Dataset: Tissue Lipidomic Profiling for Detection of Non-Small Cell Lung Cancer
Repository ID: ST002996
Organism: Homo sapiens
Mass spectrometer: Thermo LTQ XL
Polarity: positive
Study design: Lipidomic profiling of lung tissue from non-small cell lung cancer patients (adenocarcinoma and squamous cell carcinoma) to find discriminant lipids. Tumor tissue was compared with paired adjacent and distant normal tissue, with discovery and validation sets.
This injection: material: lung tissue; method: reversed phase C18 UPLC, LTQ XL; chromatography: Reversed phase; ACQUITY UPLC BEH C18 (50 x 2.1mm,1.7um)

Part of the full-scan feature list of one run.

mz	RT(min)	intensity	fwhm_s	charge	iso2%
196.4003	8.02	1.2e4	10	-	-
1445.1322	8.02	1.1e4	6	-	-
793.5590	8.02	9.2e3	11	-	-
758.3272	8.02	8.7e3	7	-	-
785.4421	8.02	6.7e3	8	-	-
786.6573	8.02	6.1e3	8	-	-
836.5537	8.03	5.8e4	10	1	23
552.5126	8.03	1.9e4	11	-	-
704.7492	8.03	6.7e3	11	-	-
683.3876	8.03	6.6e3	15	1	-
704.7059	8.03	6.3e3	15	-	-
848.0313	8.03	6.3e3	12	-	-
846.9077	8.03	6.3e3	15	-	-
729.8156	8.03	6.1e3	14	-	-
878.8248	8.03	6.0e3	11	-	-
727.9764	8.03	5.9e3	14	-	-
683.4292	8.03	5.8e3	10	-	-
848.0892	8.03	5.8e3	14	-	-
684.2438	8.03	5.7e3	14	-	-
849.2149	8.03	5.7e3	11	-	-
728.8717	8.03	5.6e3	11	-	-
818.8832	8.03	5.6e3	14	-	-
703.8534	8.03	4.7e3	8	-	-
705.6269	8.05	5.3e4	13	1	-
716.5281	8.05	5.2e4	7	1	-
705.5733	8.05	5.2e4	14	1	-
705.5637	8.05	4.0e4	5	1	-
796.5881	8.05	3.0e4	12	1	-
1471.1469	8.05	1.9e4	7	1	46
705.6564	8.05	1.2e4	14	1	-
810.5698	8.05	7.9e3	17	-	-
176.4022	8.05	7.4e3	14	-	-
185.8838	8.05	4.6e3	11	-	-
705.5442	8.07	9.8e3	13	-	-
690.5237	8.07	9.1e3	10	-	-
182.8452	8.07	4.4e3	12	-	-
846.7726	8.09	4.3e3	11	-	-
758.6286	8.12	8.5e3	9	-	-
706.5002	8.12	7.5e3	15	-	-
783.4261	8.12	6.7e3	10	-	-
728.9184	8.12	6.4e3	15	1	-
1463.1820	8.12	5.9e3	8	1	-
684.3421	8.12	5.9e3	13	-	-
638.8250	8.12	5.7e3	10	-	-
845.5939	8.12	5.3e3	13	-	-
729.9701	8.12	5.2e3	13	-	-
637.9645	8.12	5.0e3	10	-	-
658.0775	8.12	4.8e3	10	-	-
783.3063	8.12	4.8e3	8	-	-
685.2984	8.12	4.7e3	8	-	-
727.8700	8.12	4.6e3	8	-	-
817.7618	8.12	4.6e3	14	1	-
817.6339	8.12	4.5e3	11	-	-
657.1777	8.12	4.2e3	9	-	-
639.6871	8.12	4.2e3	7	-	-
811.6658	8.12	4.1e3	10	-	-
767.6859	8.12	4.1e3	5	-	-
729.0264	8.12	4.0e3	11	-	-
765.4212	8.12	4.0e3	5	1	-
757.4696	8.14	7.8e3	10	-	-
658.8868	8.14	7.0e3	10	-	-
760.7019	8.14	6.9e3	19	-	-
657.9857	8.14	6.5e3	10	-	-
811.8452	8.14	6.4e3	8	1	-
809.3837	8.14	6.4e3	8	1	-
876.1117	8.14	6.2e3	8	-	-
752.1949	8.14	5.9e3	8	-	-
663.2100	8.14	5.9e3	8	-	-
620.5747	8.14	5.8e3	8	-	-
766.5214	8.14	5.5e3	7	-	-
874.7300	8.14	5.4e3	8	-	-
664.1217	8.14	5.3e3	7	-	-
753.2964	8.14	5.2e3	8	-	-
684.4405	8.14	5.1e3	8	-	-
619.7509	8.14	5.0e3	8	-	-
659.7899	8.14	4.9e3	8	-	-
760.8168	8.14	4.7e3	8	-	-
727.7624	8.14	4.7e3	8	1	-
728.8111	8.14	4.7e3	8	-	-
908.4622	8.14	4.5e3	8	-	-
664.0288	8.14	4.3e3	8	-	-
907.0032	8.14	4.2e3	8	-	-
809.5094	8.14	4.1e3	8	1	-
685.3970	8.14	4.1e3	7	-	-
735.0124	8.14	4.0e3	7	-	-
706.6356	8.16	9.1e3	13	-	-
796.6046	8.16	6.1e3	8	1	-
626.7070	8.16	4.7e3	5	-	-
863.2770	8.16	4.6e3	5	-	-
671.8405	8.16	4.5e3	5	-	-
628.3838	8.16	4.5e3	5	-	-
800.3926	8.16	4.5e3	5	-	-
587.4895	8.16	4.4e3	5	-	-
588.2495	8.16	4.1e3	5	-	-
670.9125	8.16	4.1e3	5	-	-
864.6312	8.16	4.1e3	5	-	-
524.5098	8.18	4.3e4	9	1	-
860.6291	8.18	1.5e4	14	1	-
705.6650	8.18	9.5e3	8	1	-
861.6236	8.18	7.6e3	14	-	-
759.5536	8.18	7.1e3	9	-	-
758.6519	8.18	4.7e3	8	-	-
706.6655	8.18	4.5e3	8	-	-
904.6125	8.21	5.9e3	7	-	-
627.5881	8.21	4.7e3	14	1	-
810.6664	8.21	4.1e3	11	-	-
269.2300	8.23	9.4e3	14	-	-
628.5683	8.23	5.5e3	15	-	-
627.5800	8.23	5.3e3	9	-	-
748.5122	8.25	4.5e3	10	-	-
583.3315	8.27	3.2e4	11	1	-
341.3088	8.27	5.5e3	17	-	-
766.4838	8.27	4.5e3	8	-	-
653.5575	8.30	1.1e4	12	1	-
774.5687	8.30	6.2e3	11	-	-
614.1854	8.32	1.0e4	8	-	-
733.5811	8.32	4.3e3	12	-	-
191.6481	8.32	4.1e3	14	-	-
792.5597	8.36	2.1e4	9	1	-
785.6303	8.36	1.5e4	17	1	-
1486.1443	8.36	8.1e3	8	1	-
196.1511	8.36	7.7e3	17	-	-
682.5469	8.36	6.3e3	18	1	-
785.5265	8.36	6.2e3	11	-	-
889.5712	8.36	5.7e3	8	-	-
1440.1231	8.36	5.6e3	9	1	-
766.6479	8.36	5.6e3	13	1	-
1468.0983	8.36	5.2e3	9	1	-
180.1430	8.36	5.1e3	13	-	-
187.8915	8.36	5.1e3	10	-	-
793.5801	8.36	4.9e3	10	-	-
806.5689	8.36	4.3e3	12	-	-
1465.0697	8.36	4.3e3	11	-	-
721.4451	8.36	4.3e3	8	1	-
834.6145	8.38	1.1e4	14	-	-
784.5713	8.40	2.8e4	8	1	22
720.5407	8.40	1.8e4	16	-	-
785.5511	8.40	1.3e4	10	1	-
784.6990	8.40	9.8e3	8	1	-
784.6746	8.40	7.5e3	18	1	-
784.4998	8.40	6.8e3	11	-	-
784.4790	8.40	6.8e3	10	1	-
720.6558	8.40	6.2e3	10	1	-
732.5779	8.40	5.4e3	16	-	-
720.6319	8.40	4.2e3	17	1	-
720.4631	8.40	4.1e3	9	1	-
551.5087	8.42	9.6e3	12	1	-
784.6854	8.42	5.9e3	21	-	-
1436.0936	8.42	5.7e3	10	1	-
744.5674	8.42	5.2e3	5	-	-
197.2647	8.42	4.3e3	12	-	-
785.6762	8.42	4.2e3	17	-	-
776.5535	8.45	6.3e3	13	-	-
719.5384	8.45	5.7e3	11	-	-
748.5979	8.45	5.7e3	6	-	-
768.6111	8.45	5.5e3	7	-	-
749.5560	8.45	5.2e3	8	-	-
720.5073	8.45	5.1e3	7	-	-
1432.0623	8.45	4.7e3	8	1	-
1458.0797	8.46	9.8e3	9	1	39
1462.1132	8.46	5.2e3	10	1	58
742.5127	8.46	4.3e3	16	-	-
716.5798	8.49	4.9e3	10	-	-
554.5195	8.51	1.0e4	9	1	-
810.5880	8.51	8.0e3	8	-	-
810.6459	8.51	7.5e3	18	1	-
788.5678	8.51	5.3e3	13	-	-
748.5555	8.51	5.0e3	9	-	-
494.5697	8.53	9.4e3	11	1	-
1484.0980	8.53	9.0e3	8	1	39
1488.1295	8.56	4.5e3	9	1	32
822.6092	8.58	4.5e4	8	1	7
763.5573	8.58	5.1e3	15	1	-
742.5966	8.58	5.0e3	12	-	-
385.3549	8.60	1.8e4	14	1	-
800.5641	8.60	7.2e3	11	1	-
746.5591	8.60	6.4e3	16	1	-
818.6138	8.62	3.0e4	9	1	5
863.5724	8.62	1.7e4	9	1	12
880.5996	8.62	1.4e4	8	1	-
792.6166	8.62	6.7e3	8	1	-
743.6069	8.62	5.7e3	7	-	-
706.5455	8.62	5.1e3	36	1	-
904.5951	8.62	4.1e3	11	-	-
838.5707	8.65	2.4e4	12	1	8
798.6171	8.65	5.4e3	5	1	-
864.5884	8.65	4.5e3	18	-	-
819.6309	8.65	4.3e3	14	-	-
768.5636	8.67	1.1e4	14	-	-
768.5531	8.67	6.0e3	14	-	-
742.5285	8.67	5.9e3	8	-	-
807.6432	8.67	5.3e3	16	1	-
742.6113	8.69	1.1e4	19	-	-
769.5809	8.69	8.1e3	15	1	-
794.6929	8.69	6.7e3	16	1	-
773.6156	8.69	6.0e3	8	-	-
786.6165	8.71	6.4e3	22	-	-
794.5491	8.71	5.9e3	18	1	-
827.6831	8.71	4.5e3	11	1	-
794.7229	8.71	4.1e3	15	1	-
